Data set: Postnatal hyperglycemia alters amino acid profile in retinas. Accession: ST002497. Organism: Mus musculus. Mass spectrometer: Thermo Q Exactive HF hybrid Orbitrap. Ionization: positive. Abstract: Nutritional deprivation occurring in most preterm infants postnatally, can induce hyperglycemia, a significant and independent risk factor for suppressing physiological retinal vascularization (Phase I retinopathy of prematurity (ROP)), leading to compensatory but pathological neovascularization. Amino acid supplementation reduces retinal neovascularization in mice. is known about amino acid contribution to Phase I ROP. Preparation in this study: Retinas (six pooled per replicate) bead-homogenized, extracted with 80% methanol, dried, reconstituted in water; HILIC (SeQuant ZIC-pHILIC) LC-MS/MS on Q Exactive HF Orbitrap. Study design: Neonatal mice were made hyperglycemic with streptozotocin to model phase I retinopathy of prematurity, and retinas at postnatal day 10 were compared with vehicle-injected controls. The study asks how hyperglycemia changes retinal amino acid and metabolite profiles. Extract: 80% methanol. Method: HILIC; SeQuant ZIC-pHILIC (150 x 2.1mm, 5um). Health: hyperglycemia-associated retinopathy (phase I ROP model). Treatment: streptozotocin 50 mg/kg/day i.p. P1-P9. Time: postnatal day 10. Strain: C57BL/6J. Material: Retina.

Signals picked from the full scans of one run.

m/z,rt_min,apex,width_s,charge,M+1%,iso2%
222.794,7.65,1.7e5,20,-,-,-
203.912,7.65,1.4e5,18,-,-,-
203.318,7.65,1.2e5,18,-,-,-
353.427,7.65,8.1e4,16,-,-,-
461.619,7.65,7.9e4,30,-,-,-
214.099,7.65,7.8e4,13,-,-,-
157.079,7.65,7.7e4,14,-,-,-
342.169,7.65,7.5e4,10,-,-,-
115.404,7.65,5.7e4,10,-,-,-
102.091,7.65,5.5e4,18,-,-,-
173.092,7.65,5.3e4,7,-,-,-
69.813,7.65,4.7e4,26,-,-,-
261.088,7.67,3.8e5,17,-,-,-
400.175,7.67,3.7e5,11,1,25,-
203.963,7.67,3.3e5,14,-,-,-
168.090,7.67,3.0e5,17,-,-,-
198.196,7.67,2.6e5,39,-,-,-
373.061,7.67,2.0e5,21,-,-,-
106.087,7.67,1.1e5,17,-,-,-
477.205,7.67,1.0e5,6,-,-,-
904.779,7.67,8.2e4,19,-,-,-
269.327,7.67,7.3e4,14,-,-,-
279.251,7.67,6.5e4,35,-,-,-
439.193,7.67,6.0e4,15,-,-,-
576.128,7.67,5.9e4,24,-,-,-
102.091,7.67,3.8e4,17,-,-,-
370.200,7.69,3.0e5,17,-,-,-
160.097,7.69,2.3e5,18,-,-,-
539.175,7.69,1.6e5,20,-,-,-
300.120,7.69,1.4e5,14,-,-,-
380.131,7.69,1.4e5,12,-,-,-
204.284,7.69,1.1e5,11,-,-,-
373.164,7.69,9.6e4,15,-,-,-
186.936,7.69,8.4e4,27,-,-,-
226.194,7.69,8.2e4,11,-,-,-
904.771,7.69,8.0e4,24,-,-,-
204.327,7.69,5.6e4,16,-,-,-
78.267,7.69,5.5e4,16,-,-,-
117.103,7.71,1.3e5,17,-,-,-
144.065,7.71,1.3e5,14,-,-,-
480.176,7.71,1.2e5,26,-,-,-
268.846,7.71,7.6e4,15,-,-,-
166.097,7.71,7.4e4,14,-,-,-
133.841,7.71,6.2e4,25,-,-,-
118.040,7.73,2.8e5,8,-,-,-
575.125,7.73,2.8e5,20,-,-,-
321.202,7.73,2.3e5,8,-,-,-
390.150,7.73,6.9e4,13,-,-,-
115.404,7.73,6.5e4,32,-,-,-
100.529,7.73,5.4e4,30,-,-,-
88.357,7.73,5.1e4,17,-,-,-
156.077,7.73,4.8e4,42,-,-,-
69.812,7.73,4.5e4,24,-,-,-
132.130,7.76,3.2e5,11,-,-,-
502.158,7.76,2.3e5,18,-,-,-
356.156,7.76,2.1e5,11,-,-,-
377.218,7.76,1.4e5,18,-,-,-
184.058,7.76,1.3e5,10,-,-,-
343.189,7.76,9.7e4,14,-,-,-
272.095,7.76,8.9e4,18,-,-,-
371.203,7.76,7.1e4,18,-,-,-
291.159,7.76,6.9e4,23,-,-,-
450.194,7.76,5.2e4,10,-,-,-
350.207,7.76,3.5e4,7,-,-,-
69.071,7.78,1.1e5,12,-,-,-
479.149,7.78,9.5e4,11,-,-,-
86.112,7.78,7.9e4,13,-,-,-
357.188,7.78,5.6e4,12,-,-,-
313.051,7.80,1.8e5,12,-,-,-
117.734,7.80,1.3e5,10,-,-,-
118.440,7.80,1.1e5,16,-,-,-
581.133,7.80,1.1e5,17,-,-,-
86.083,7.80,8.8e4,19,-,-,-
408.149,7.80,7.4e4,13,-,-,-
190.084,7.80,5.5e4,8,-,-,-
88.356,7.80,5.2e4,13,-,-,-
132.129,7.83,3.3e5,13,-,-,-
132.075,7.83,2.2e5,9,-,-,-
628.316,7.83,8.6e4,26,-,-,-
503.161,7.83,7.4e4,14,-,-,-
218.138,7.83,7.2e4,10,-,-,-
157.077,7.83,6.2e4,27,-,-,-
172.060,7.86,2.5e5,16,-,-,-
140.068,7.86,1.7e5,15,-,-,-
320.181,7.86,1.5e5,13,-,-,-
327.198,7.86,9.6e4,10,-,-,-
292.067,7.86,9.2e4,26,-,-,-
118.441,7.86,7.9e4,18,-,-,-
353.423,7.86,5.5e4,17,-,-,-
218.154,7.86,3.2e4,75,-,-,-
257.147,7.88,4.1e5,12,-,-,-
211.069,7.88,2.8e5,15,-,-,-
139.089,7.88,1.8e5,18,-,-,-
91.107,7.88,1.0e5,18,-,-,-
904.763,7.88,6.9e4,15,-,-,-
320.243,7.88,4.9e4,14,-,-,-
83.047,7.88,3.5e4,39,-,-,-
280.139,7.91,2.7e5,21,-,-,-
119.066,7.91,2.5e5,19,-,-,-
118.442,7.91,1.4e5,12,-,-,-
117.732,7.91,1.4e5,19,-,-,-
70.066,7.91,8.8e4,18,-,-,-
248.219,7.91,6.9e4,18,-,-,-
424.153,7.91,6.5e4,11,-,-,-
461.623,7.91,4.9e4,15,-,-,-
904.782,7.91,4.8e4,17,-,-,-
628.321,7.91,4.3e4,17,-,-,-
418.139,7.93,1.5e5,12,-,-,-
234.145,7.93,5.8e4,8,-,-,-
118.133,7.96,4.0e5,18,-,-,-
118.179,7.96,1.8e5,9,-,-,-
114.092,7.96,1.5e5,16,-,-,-
474.181,7.96,1.1e5,20,-,-,-
338.138,7.96,6.9e4,6,-,-,-
364.269,7.96,6.6e4,15,-,-,-
495.160,7.96,6.0e4,11,-,-,-
262.128,7.96,5.8e4,20,-,-,-
180.159,7.96,4.4e4,72,-,-,-
212.152,7.96,3.8e4,9,-,-,-
76.040,7.98,3.7e4,37,-,-,-
201.087,8.01,2.3e5,21,-,-,-
194.022,8.01,1.9e5,19,-,-,-
175.071,8.01,1.4e5,18,-,-,-
106.050,8.01,1.4e5,15,-,-,-
150.124,8.01,7.3e4,13,-,-,-
192.024,8.01,7.0e4,8,-,-,-
93.045,8.01,5.5e4,15,-,-,-
301.170,8.01,5.4e4,20,-,-,-
500.752,8.01,4.4e4,22,-,-,-
437.115,8.01,3.8e4,12,-,-,-
156.036,8.03,2.7e5,15,-,-,-
129.102,8.03,1.9e5,19,-,-,-
278.612,8.03,1.2e5,27,2,34,-
133.004,8.03,1.1e5,12,-,-,-
172.040,8.03,9.5e4,16,-,-,-
139.020,8.03,7.6e4,15,-,-,-
148.043,8.03,7.3e4,14,-,-,-
228.035,8.03,5.0e4,6,-,-,-
134.031,8.03,4.9e4,16,-,-,-
166.053,8.03,4.7e4,12,-,-,-
104.034,8.03,3.4e4,13,-,-,-
203.139,8.06,3.3e5,16,-,-,-
155.075,8.06,1.7e5,15,-,-,-
354.148,8.06,7.9e4,13,-,-,-
453.151,8.06,4.4e4,13,-,-,-
140.047,8.06,4.0e4,11,-,-,-
111.059,8.06,4.0e4,13,-,-,-
151.095,8.06,3.9e4,14,-,-,-
150.159,8.06,3.8e4,13,-,-,-
108.060,8.06,3.6e4,13,-,-,-
150.191,8.06,3.5e4,14,-,-,-
178.054,8.06,3.2e4,11,-,-,-
140.044,8.09,8.7e4,14,-,-,-
130.065,8.09,8.2e4,16,-,-,-
117.058,8.09,3.3e4,13,-,-,-
144.081,8.11,4.3e5,16,1,8,6
243.053,8.11,4.2e5,16,1,13,9
132.081,8.11,3.7e5,14,1,11,-
118.066,8.11,3.6e5,14,1,13,-
176.128,8.11,2.9e5,16,1,8,-
129.066,8.11,2.2e5,17,-,-,-
206.094,8.11,2.2e5,19,1,17,-
431.169,8.11,2.0e5,16,1,21,-
416.185,8.11,1.9e5,17,1,26,-
87.027,8.11,1.7e5,15,-,-,-
157.071,8.11,1.7e5,13,-,-,-
151.055,8.11,1.7e5,14,-,-,-
170.060,8.11,1.6e5,17,-,-,-
107.066,8.11,1.5e5,14,-,-,-
361.146,8.11,1.3e5,14,-,-,-
121.040,8.11,1.3e5,16,-,-,-
218.113,8.11,1.2e5,14,-,-,-
194.084,8.11,1.2e5,36,-,-,-
170.970,8.11,1.0e5,14,-,-,-
189.067,8.11,5.7e4,12,-,-,-
253.006,8.11,5.3e4,11,-,-,-
191.085,8.11,5.1e4,15,-,-,-
114.055,8.11,4.9e4,19,-,-,-
460.148,8.11,4.6e4,16,-,-,-
213.094,8.11,4.3e4,19,-,-,-
279.159,8.11,4.0e4,72,-,-,-
360.161,8.11,3.8e4,11,-,-,-
173.044,8.11,3.6e4,15,-,-,-
147.076,8.13,2.7e5,14,-,-,-
191.055,8.13,2.1e5,15,-,-,-
143.073,8.13,8.8e4,14,-,-,-
91.040,8.13,7.6e4,14,-,-,-
142.065,8.13,5.7e4,13,-,-,-
601.335,8.13,5.3e4,23,-,-,-
187.126,8.13,5.3e4,73,-,-,-
157.076,8.13,5.0e4,13,-,-,-
475.133,8.13,4.5e4,19,-,-,-
150.028,8.13,4.4e4,13,-,-,-
115.055,8.13,3.7e4,13,-,-,-
367.159,8.13,3.5e4,13,-,-,-
205.151,8.16,2.8e5,9,-,-,-
156.037,8.16,2.0e5,10,-,-,-
133.060,8.16,7.6e4,8,-,-,-
139.080,8.16,5.9e4,8,-,-,-
200.036,8.16,5.5e4,23,-,-,-
